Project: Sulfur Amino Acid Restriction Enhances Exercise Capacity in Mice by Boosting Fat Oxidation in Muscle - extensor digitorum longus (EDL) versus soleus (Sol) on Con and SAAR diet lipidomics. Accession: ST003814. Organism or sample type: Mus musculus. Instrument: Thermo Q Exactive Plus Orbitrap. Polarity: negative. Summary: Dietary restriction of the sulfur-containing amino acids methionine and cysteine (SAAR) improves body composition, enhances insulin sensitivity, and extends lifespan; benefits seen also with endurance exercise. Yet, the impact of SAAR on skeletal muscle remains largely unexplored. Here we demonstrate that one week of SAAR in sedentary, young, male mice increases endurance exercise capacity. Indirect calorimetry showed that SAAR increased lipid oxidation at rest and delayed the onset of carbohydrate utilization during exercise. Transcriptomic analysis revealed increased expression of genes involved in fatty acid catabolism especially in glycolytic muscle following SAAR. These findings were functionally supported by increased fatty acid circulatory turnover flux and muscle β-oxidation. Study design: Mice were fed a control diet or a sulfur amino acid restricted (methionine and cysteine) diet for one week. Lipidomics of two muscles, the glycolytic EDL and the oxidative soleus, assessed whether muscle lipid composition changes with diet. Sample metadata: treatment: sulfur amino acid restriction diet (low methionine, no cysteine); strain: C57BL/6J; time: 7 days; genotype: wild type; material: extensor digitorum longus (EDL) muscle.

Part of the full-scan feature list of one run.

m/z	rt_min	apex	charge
441.251	11.99	2.3e4	-
415.198	11.99	2.0e4	-
399.202	11.99	2.0e4	-
724.666	11.99	1.9e4	-
280.958	11.99	1.8e4	-
301.165	12.02	3.3e4	-
323.190	12.02	2.9e4	-
325.311	12.04	1.1e5	1
383.190	12.04	7.2e4	-
463.146	12.04	6.5e4	-
967.880	12.04	4.9e4	-
457.144	12.04	4.7e4	-
881.517	12.04	4.5e4	-
655.588	12.04	4.4e4	-
388.156	12.04	4.4e4	-
253.108	12.04	4.2e4	-
663.969	12.04	3.0e4	-
403.197	12.04	2.6e4	-
327.190	12.04	2.2e4	-
369.192	12.04	2.2e4	-
719.345	12.04	2.2e4	-
251.165	12.04	2.1e4	-
415.234	12.04	2.1e4	-
287.222	12.04	2.0e4	-
297.047	12.06	1.1e5	-
379.252	12.06	1.1e5	-
611.276	12.06	1.0e5	-
455.145	12.06	9.1e4	-
257.139	12.06	8.9e4	-
539.504	12.06	8.5e4	-
241.057	12.06	8.3e4	-
835.528	12.06	7.7e4	-
878.215	12.06	7.6e4	1
381.242	12.06	7.5e4	-
243.124	12.06	7.0e4	-
219.892	12.06	6.2e4	-
742.665	12.06	6.2e4	-
351.251	12.06	6.1e4	-
459.227	12.06	6.1e4	-
255.361	12.06	5.6e4	-
221.889	12.06	5.5e4	-
713.585	12.06	5.3e4	-
371.171	12.06	4.7e4	-
299.113	12.06	4.3e4	-
477.233	12.06	3.1e4	-
221.852	12.06	2.9e4	-
371.207	12.06	2.7e4	-
729.481	12.06	2.6e4	-
231.124	12.06	2.2e4	-
459.144	12.09	1.1e5	-
505.228	12.09	8.9e4	-
460.145	12.09	8.3e4	-
240.059	12.09	7.4e4	-
450.245	12.09	7.2e4	-
659.453	12.09	7.2e4	-
877.214	12.09	6.7e4	-
288.995	12.09	6.3e4	-
647.476	12.09	5.3e4	-
283.720	12.09	4.8e4	-
347.171	12.09	2.4e4	-
565.521	12.09	2.3e4	-
237.113	12.09	2.2e4	-
401.181	12.09	1.6e4	-
654.302	12.11	8.6e4	-
213.077	12.11	5.7e4	-
297.135	12.11	4.7e4	-
282.808	12.11	4.4e4	-
701.499	12.11	4.1e4	-
760.287	12.11	4.1e4	-
561.487	12.11	3.6e4	-
587.232	12.11	3.6e4	-
822.529	12.13	5.6e4	-
333.280	12.13	3.6e4	-
540.507	12.13	3.2e4	-
301.145	12.16	3.2e4	-
263.165	12.16	2.7e4	-
271.155	12.16	2.6e4	-
693.281	12.16	2.5e4	-
666.962	12.16	2.3e4	-
806.498	12.18	4.6e4	1
919.881	12.18	4.5e4	-
215.129	12.18	4.2e4	-
387.202	12.18	3.8e4	-
250.054	12.18	3.6e4	-
758.950	12.18	3.5e4	1
461.239	12.18	3.3e4	-
345.280	12.18	2.8e4	-
212.006	12.18	2.0e4	-
369.301	12.20	9.7e4	-
681.616	12.20	6.2e4	-
749.603	12.20	4.4e4	-
248.080	12.20	4.0e4	-
437.208	12.20	3.1e4	-
662.969	12.20	2.5e4	-
823.532	12.20	2.3e4	-
231.978	12.20	2.2e4	-
445.244	12.20	2.1e4	-
277.217	12.20	2.0e4	-
410.162	12.20	2.0e4	-
883.534	12.23	5.4e4	1
761.920	12.23	3.0e4	-
407.293	12.23	2.9e4	-
621.372	12.23	2.8e4	-
401.302	12.23	1.8e4	-
385.187	12.23	1.7e4	-
339.327	12.25	1.0e5	-
489.250	12.25	3.8e4	-
763.265	12.25	3.4e4	-
803.640	12.25	2.5e4	-
734.937	12.25	2.0e4	-
761.292	12.25	1.8e4	-
745.503	12.28	7.1e4	1
553.281	12.28	3.8e4	-
666.472	12.28	3.2e4	-
370.304	12.28	3.1e4	-
843.635	12.28	2.4e4	-
860.447	12.28	2.0e4	-
293.139	12.28	1.8e4	-
981.770	12.30	3.5e4	1
767.562	12.30	2.8e4	-
271.082	12.30	2.5e4	-
453.205	12.30	2.4e4	-
221.118	12.30	2.3e4	-
687.572	12.30	1.9e4	-
939.849	12.32	9.2e4	1
813.565	12.32	6.3e4	1
911.818	12.32	5.5e4	1
921.733	12.32	4.2e4	1
995.785	12.32	3.7e4	-
235.098	12.32	3.1e4	-
791.479	12.32	2.7e4	-
286.000	12.32	2.3e4	-
953.738	12.32	2.2e4	-
223.020	12.32	2.2e4	-
707.959	12.32	2.1e4	-
415.197	12.32	1.9e4	-
373.313	12.35	1.0e5	-
786.530	12.35	8.2e4	-
797.601	12.35	7.7e4	1
283.114	12.35	7.3e4	-
537.489	12.35	6.4e4	1
655.576	12.35	5.5e4	-
967.756	12.35	4.7e4	1
790.504	12.35	4.6e4	-
804.519	12.35	4.2e4	-
331.177	12.35	3.3e4	-
413.218	12.35	2.7e4	-
832.514	12.37	3.8e4	1
468.282	12.37	2.7e4	-
291.989	12.37	2.5e4	-
383.168	12.37	2.5e4	-
429.213	12.37	2.4e4	-
300.205	12.37	1.9e4	-
759.967	12.37	1.9e4	-
503.249	12.37	1.8e4	-
245.984	12.37	1.7e4	-
403.197	12.39	2.3e4	-
284.130	12.39	2.1e4	-
401.182	12.39	2.0e4	-
407.281	12.39	2.0e4	-
323.150	12.39	1.8e4	-
654.303	12.42	7.0e4	1
341.966	12.42	2.2e4	-
836.509	12.42	2.0e4	-
209.082	12.42	1.6e4	-
386.343	12.44	7.3e4	-
882.529	12.44	3.2e4	-
503.229	12.44	2.5e4	-
281.140	12.44	2.4e4	-
381.231	12.44	2.3e4	-
215.165	12.44	1.8e4	-
283.413	12.47	6.2e4	-
353.216	12.47	2.8e4	-
423.384	12.47	2.0e4	-
204.940	12.47	2.0e4	-
577.520	12.47	1.9e4	-
280.958	12.47	1.9e4	-
820.514	12.49	7.5e4	1
283.111	12.49	6.6e4	-
761.391	12.49	2.4e4	-
719.345	12.49	2.2e4	-
212.911	12.49	2.2e4	-
767.688	12.49	1.9e4	-
501.206	12.49	1.9e4	-
209.118	12.49	1.8e4	-
423.112	12.51	2.4e4	-
554.313	12.51	2.4e4	-
253.108	12.51	2.4e4	-
237.077	12.51	1.9e4	-
498.171	12.51	1.8e4	-
760.280	12.54	2.9e4	-
383.143	12.54	2.1e4	-
369.127	12.54	1.9e4	-
212.006	12.54	1.8e4	-
313.130	12.56	2.4e4	-
285.171	12.56	2.4e4	-
687.970	12.56	2.3e4	-
687.573	12.56	2.1e4	-
674.991	12.56	1.4e4	-
721.503	12.59	3.5e4	-
587.266	12.59	2.4e4	-
211.063	12.59	2.2e4	-
310.177	12.59	1.9e4	-
836.508	12.59	1.9e4	-
286.000	12.59	1.8e4	-
413.156	12.59	1.7e4	-
364.322	12.61	1.1e5	-
821.608	12.61	8.3e4	-
763.287	12.61	3.2e4	-
760.309	12.61	3.0e4	-
248.080	12.61	3.0e4	-
551.504	12.61	2.9e4	-
818.592	12.61	2.9e4	-
379.155	12.61	2.7e4	-
815.604	12.61	2.4e4	-
267.197	12.61	2.4e4	-
327.254	12.61	2.3e4	-
662.970	12.61	2.2e4	-
341.966	12.61	2.1e4	-
463.234	12.61	1.9e4	-
283.419	12.63	5.8e4	-
255.365	12.63	4.5e4	-
747.567	12.63	3.9e4	-
846.530	12.63	3.0e4	-
355.322	12.63	2.6e4	-
375.167	12.63	2.3e4	-
844.533	12.63	2.1e4	-
951.576	12.63	1.9e4	-
385.187	12.63	1.7e4	-
200.904	12.63	1.6e4	-
768.312	12.66	5.7e4	-
672.293	12.66	4.6e4	-
915.599	12.66	3.8e4	-
490.302	12.66	3.4e4	-
665.548	12.66	3.2e4	-
235.170	12.66	1.8e4	-
822.609	12.68	5.5e4	-
335.296	12.68	4.3e4	-
712.622	12.68	3.3e4	-
287.150	12.68	2.7e4	-
521.494	12.68	2.5e4	-
710.650	12.68	2.4e4	-
685.602	12.68	2.3e4	-
814.551	12.68	2.1e4	-
727.601	12.70	7.8e4	1
803.634	12.70	3.7e4	-
423.112	12.70	2.3e4	-
777.577	12.73	1.1e5	-
835.504	12.73	3.1e4	-
764.274	12.73	1.8e4	-
255.100	12.75	4.1e4	-
713.586	12.75	2.3e4	-
427.306	12.75	2.2e4	-
650.950	12.75	1.9e4	-
941.206	12.78	1.1e5	1
705.571	12.78	1.1e5	1
829.578	12.78	5.6e4	1
224.028	12.78	4.6e4	-
225.025	12.78	3.5e4	-
692.959	12.78	3.4e4	-
819.650	12.78	2.9e4	-
327.191	12.78	2.2e4	-
923.632	12.78	2.0e4	-
237.077	12.78	2.0e4	-
410.163	12.78	1.7e4	-
297.047	12.80	7.7e4	-
951.235	12.80	3.5e4	-
953.234	12.80	2.6e4	-
786.529	12.82	8.3e4	-
353.343	12.82	3.1e4	-
381.337	12.82	2.4e4	-
554.313	12.82	1.9e4	-
413.156	12.82	1.8e4	-
323.296	12.85	5.9e4	-
425.364	12.85	3.4e4	-
269.176	12.85	2.5e4	-
861.550	12.87	8.1e4	-
804.518	12.87	3.9e4	-
758.965	12.87	3.7e4	-
503.229	12.87	2.2e4	-
317.124	12.87	2.1e4	-
432.340	12.87	1.9e4	-
967.552	12.89	5.6e4	1
758.477	12.89	2.7e4	-
794.631	12.89	2.6e4	-
646.954	12.89	2.6e4	-
379.083	12.89	2.4e4	-
441.252	12.89	2.2e4	-
734.950	12.89	2.2e4	-
204.940	12.89	2.0e4	-
271.082	12.89	1.8e4	-
918.547	12.92	9.5e4	1
812.501	12.92	5.5e4	1
761.929	12.92	3.8e4	-
217.108	12.92	2.9e4	-
894.503	12.92	2.9e4	-
455.166	12.92	2.2e4	-
310.177	12.92	2.1e4	-
664.293	12.94	8.9e4	1
519.297	12.94	3.2e4	-
461.239	12.94	2.4e4	-
383.168	12.94	2.4e4	-
520.351	12.97	3.4e4	-
341.270	12.97	3.2e4	-
774.640	12.97	2.9e4	-
297.171	12.97	2.8e4	-
704.963	12.97	2.1e4	-
283.414	12.99	5.7e4	-
764.502	12.99	3.0e4	-
301.166	12.99	2.5e4	-
790.552	13.01	8.7e4	-
870.548	13.01	4.1e4	1
269.103	13.01	2.9e4	-
343.176	13.01	2.3e4	-
453.205	13.01	2.1e4	-
245.139	13.01	1.9e4	-
856.511	13.04	9.0e4	1
495.304	13.04	8.4e4	-
758.953	13.04	3.8e4	-
522.322	13.04	2.9e4	-
277.217	13.04	2.4e4	-
681.981	13.04	2.3e4	-
271.155	13.04	2.2e4	-
355.285	13.04	2.1e4	-
355.176	13.04	2.1e4	-
810.529	13.06	5.6e4	-
938.513	13.06	3.8e4	-
311.150	13.06	3.5e4	-
407.281	13.06	2.7e4	-
327.254	13.06	2.5e4	-
427.306	13.06	2.3e4	-
287.150	13.06	2.2e4	-
203.108	13.06	2.1e4	-
776.544	13.08	9.0e4	-
822.634	13.08	3.6e4	-
799.532	13.08	2.8e4	-
285.098	13.08	2.3e4	-
663.639	13.11	9.8e4	-
947.912	13.11	9.8e4	1
773.533	13.11	6.1e4	-
753.674	13.11	5.9e4	-
723.036	13.11	5.6e4	-
819.650	13.11	4.7e4	-
273.063	13.11	3.4e4	-
767.688	13.11	2.7e4	-
267.144	13.11	2.5e4	-
248.080	13.11	2.3e4	-
307.264	13.11	2.1e4	-
819.541	13.13	8.7e4	-
919.880	13.13	8.5e4	1
929.794	13.13	6.7e4	1
975.815	13.13	6.7e4	-
989.833	13.13	5.3e4	1
770.642	13.13	5.2e4	-
920.518	13.13	5.2e4	-
706.958	13.13	4.3e4	-
961.802	13.13	4.3e4	-
808.491	13.13	3.4e4	-
269.176	13.13	3.2e4	-
281.139	13.13	3.1e4	-
753.577	13.13	2.7e4	-
403.197	13.13	2.6e4	-
818.533	13.15	1.0e5	-
777.547	13.15	6.4e4	-
925.586	13.15	5.1e4	-
225.186	13.15	3.8e4	-
786.301	13.15	3.7e4	-
832.552	13.18	9.8e4	1
865.532	13.18	6.1e4	-
679.562	13.18	4.7e4	-
212.849	13.18	4.1e4	-
337.205	13.18	4.0e4	-
798.638	13.18	2.6e4	-
807.626	13.20	1.2e5	1
817.569	13.20	1.0e5	-
771.622	13.20	8.4e4	-
777.592	13.20	7.8e4	-
720.190	13.20	6.0e4	-
687.541	13.20	4.9e4	-
897.472	13.20	2.2e4	-
718.971	13.22	1.1e5	1
977.795	13.22	1.0e5	1
819.507	13.22	8.4e4	-
411.348	13.22	8.0e4	-
813.636	13.22	7.1e4	-
965.864	13.22	6.8e4	1
787.621	13.22	5.9e4	-
920.561	13.22	5.9e4	-
963.779	13.22	5.4e4	-
801.672	13.22	5.2e4	-
503.229	13.22	2.0e4	-
465.430	13.22	1.8e4	-
744.301	13.25	1.1e5	-
789.613	13.25	8.2e4	-
786.640	13.25	7.9e4	-
788.623	13.25	7.2e4	-
497.167	13.25	7.2e4	-
747.279	13.25	7.1e4	-
772.624	13.25	7.1e4	-
283.111	13.25	5.9e4	-
